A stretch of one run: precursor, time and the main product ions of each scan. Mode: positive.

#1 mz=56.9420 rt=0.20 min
55.934 [9999] 56.933 [1032]

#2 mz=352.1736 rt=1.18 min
79.047 [9999] 65.031 [9550] 81.058 [7309] 132.062 [6767] 130.059 [6313] 130.043 [5522] 145.045 [5156] 115.041 [5019] 127.039 [4936] 68.041 [4526] 145.062 [4201] 105.055 [4001] 108.069 [3672] 96.961 [3664]

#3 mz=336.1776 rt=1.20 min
105.057 [9999] 91.042 [8847] 127.039 [8783] 115.040 [6035] 182.073 [5478] 131.057 [5239] 69.024 [5141] 117.064 [4751] 59.041 [4028] 133.081 [3794] 56.958 [3527] 128.046 [3271] 77.030 [3198] 60.981 [3159]

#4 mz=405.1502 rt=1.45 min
91.045 [9999] 105.059 [5624] 123.029 [5361] 128.047 [5151] 116.047 [4914] 55.012 [4797] 117.058 [4494] 151.023 [4150] 135.068 [3593] 159.062 [3591] 67.048 [3176] 96.045 [2925] 142.059 [2922] 124.031 [2771]

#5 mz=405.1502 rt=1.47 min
91.045 [9999] 119.073 [9672] 57.027 [5541] 127.037 [5151] 79.048 [3657] 77.033 [3488] 163.052 [3322] 58.030 [3308] 96.044 [2451] 157.050 [2403] 93.056 [2392] 123.032 [2387] 125.046 [2264] 116.047 [2261]

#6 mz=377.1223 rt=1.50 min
147.038 [9999] 130.015 [4965] 92.039 [3159] 130.049 [2658] 104.037 [2505] 77.029 [2042] 102.021 [2029] 120.031 [1795] 185.048 [1588] 129.030 [1579] 158.043 [1570] 65.031 [1546] 140.032 [1506] 148.042 [1452]

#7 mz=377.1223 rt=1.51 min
147.039 [9999] 130.013 [5497] 92.039 [4174] 130.050 [3152] 102.022 [2666] 77.030 [2617] 104.038 [2412] 120.030 [2304] 185.050 [2168] 140.032 [1490] 119.047 [1393] 82.020 [1289] 90.022 [1196] 129.032 [1049]

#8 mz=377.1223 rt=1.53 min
147.054 [9999] 92.048 [6303] 130.026 [4663] 104.048 [4267] 77.037 [4182] 102.032 [3623] 185.065 [2898] 120.043 [2463] 130.066 [2411] 79.051 [1761] 167.054 [1483] 144.041 [1422] 67.017 [1285] 103.051 [1210]

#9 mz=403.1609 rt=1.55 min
179.059 [9999] 206.069 [8095] 81.044 [4514] 128.047 [4152] 108.053 [3144] 261.078 [2541] 107.046 [2534] 180.063 [2168] 233.079 [1971] 106.039 [1880] 143.063 [1500] 207.070 [1334] 152.048 [1329] 167.070 [1315]

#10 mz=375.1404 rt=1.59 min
91.045 [9999] 201.068 [7685] 77.033 [7148] 161.098 [5439] 112.025 [5351] 116.045 [5136] 130.017 [3259] 129.059 [2932] 198.820 [2881] 145.033 [2148] 117.046 [2058] 256.093 [1589] 191.019 [422]

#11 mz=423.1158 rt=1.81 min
103.050 [9999] 69.030 [9232] 131.074 [8490] 119.053 [8002] 133.098 [7973] 153.070 [7743] 209.081 [7612] 263.083 [7602] 77.038 [7582] 128.045 [7216] 208.116 [7177] 65.035 [7153] 93.066 [7123] 309.040 [6796]

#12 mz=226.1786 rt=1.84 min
78.002 [9999] 91.017 [9008] 126.998 [6786] 53.017 [6498] 115.011 [6342] 55.032 [6132] 108.933 [5781] 65.013 [4909] 141.008 [4462] 81.011 [4038] 77.005 [3650] 153.009 [3313] 66.005 [3308] 60.986 [3210]

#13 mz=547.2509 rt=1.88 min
130.052 [9999] 198.893 [9682] 72.036 [9599] 107.039 [8857] 182.067 [8134] 72.072 [7660] 225.078 [7079] 395.105 [6865] 145.051 [6576] 132.065 [6025] 289.159 [4804] 189.092 [4646] 69.042 [3586] 185.074 [2629]

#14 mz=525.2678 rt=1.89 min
72.071 [9999] 120.066 [5151] 152.052 [2673] 107.036 [2137] 135.028 [1428] 55.048 [1185] 121.069 [1031] 57.062 [545] 105.059 [422] 130.047 [413] 103.043 [402] 104.044 [396] 134.044 [396] 343.815 [267]

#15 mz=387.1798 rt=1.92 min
105.058 [9999] 77.030 [4980] 79.046 [4035] 103.041 [1820] 106.061 [1003] 91.044 [673] 80.047 [427] 51.018 [382] 65.032 [344] 104.049 [261] 94.059 [192] 78.030 [147] 92.047 [135]

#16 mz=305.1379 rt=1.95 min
91.043 [9999] 115.040 [5620] 77.029 [5517] 79.046 [3647] 128.049 [2614] 105.056 [2385] 55.048 [1875] 103.043 [1874] 104.050 [1406] 127.040 [1293] 65.031 [1274] 129.050 [1094] 116.048 [1069] 51.018 [1066]

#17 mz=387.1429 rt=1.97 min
105.058 [9999] 77.029 [6088] 91.044 [3969] 79.045 [3562] 103.042 [2842] 53.032 [1003] 131.073 [979] 65.029 [955] 135.064 [681] 78.030 [668] 123.027 [632] 80.047 [603] 120.038 [591] 55.046 [565]

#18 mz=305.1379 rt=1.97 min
91.044 [9999] 79.045 [7255] 115.042 [4387] 77.028 [3034] 145.046 [2719] 78.038 [2206] 128.046 [1977] 105.057 [1795] 65.032 [1695] 131.034 [1643] 67.046 [1479] 116.047 [1471] 152.046 [1384] 55.046 [1241]

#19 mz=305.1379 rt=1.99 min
91.043 [9999] 115.041 [6967] 79.047 [6489] 116.048 [5771] 77.030 [5390] 55.011 [4848] 103.041 [4182] 128.044 [3391] 141.055 [3125] 80.050 [2893] 93.059 [2304] 53.030 [1886] 105.055 [1693] 153.054 [1528]

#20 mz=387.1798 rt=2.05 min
105.058 [9999] 77.030 [4553] 79.046 [4001] 103.043 [1809] 80.050 [811] 91.042 [762] 106.061 [688] 104.045 [287] 53.033 [249] 65.031 [245] 51.017 [198] 78.035 [197] 95.080 [145] 120.038 [136]

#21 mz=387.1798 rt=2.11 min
105.088 [9999] 77.052 [4240] 79.068 [4157] 103.073 [2300] 106.091 [662] 51.030 [444] 104.079 [414] 80.071 [406] 91.072 [192] 53.050 [191] 65.047 [182] 66.052 [149] 78.053 [136] 55.062 [124]

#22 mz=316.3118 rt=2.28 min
57.064 [9999] 56.043 [3820] 70.057 [2934] 58.066 [1787] 88.065 [1162] 77.028 [1028] 74.049 [845] 91.047 [828] 144.064 [776] 55.047 [742] 134.040 [485] 104.035 [381] 130.071 [328] 71.061 [309]

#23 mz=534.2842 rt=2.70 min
105.059 [9999] 119.037 [1594] 69.026 [1241] 106.062 [1148] 55.047 [823] 83.039 [713] 121.050 [665] 93.061 [588] 91.042 [547] 65.031 [533] 85.020 [498] 57.028 [400] 77.031 [393] 141.051 [377]

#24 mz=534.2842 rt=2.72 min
105.059 [9999] 119.037 [1160] 83.041 [1050] 91.044 [1041] 93.060 [1002] 69.025 [830] 55.050 [791] 57.027 [718] 106.065 [707] 79.044 [662] 77.031 [572] 85.021 [421] 53.033 [349] 103.045 [309]

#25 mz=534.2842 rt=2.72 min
105.058 [9999] 106.061 [1150] 79.046 [1008] 93.060 [921] 69.027 [880] 103.043 [875] 85.019 [843] 119.038 [832] 77.031 [832] 55.049 [810] 91.044 [743] 83.038 [536] 99.031 [306] 57.026 [290]

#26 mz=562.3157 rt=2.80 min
119.085 [9999] 91.052 [2110] 105.069 [1806] 69.033 [1232] 120.088 [1103] 55.054 [1055] 133.064 [762] 77.036 [658] 135.077 [624] 107.084 [565] 83.048 [485] 57.034 [447] 93.066 [386] 85.028 [374]

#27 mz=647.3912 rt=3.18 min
105.069 [9999] 77.035 [8398] 435.106 [6298] 84.055 [5004] 156.079 [4536] 57.068 [4389] 69.067 [4082] 159.020 [3911] 93.058 [2988] 235.054 [2434] 112.044 [2378] 129.053 [2141] 147.119 [2029] 143.083 [1999]

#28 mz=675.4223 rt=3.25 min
121.061 [9999] 85.026 [4631] 105.069 [4531] 106.076 [4226] 94.062 [3293] 122.067 [2422] 494.136 [1847] 93.068 [1498] 163.078 [1479] 135.076 [1050] 81.069 [640] 129.047 [635] 314.306 [429] 147.082 [320]

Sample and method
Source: Antarctic bacteria
Instrument: Agilent QTOF
Medium: ES
Study: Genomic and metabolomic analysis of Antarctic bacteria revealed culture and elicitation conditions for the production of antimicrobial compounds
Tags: Metabolome, Antarctic, Bacteria
Repository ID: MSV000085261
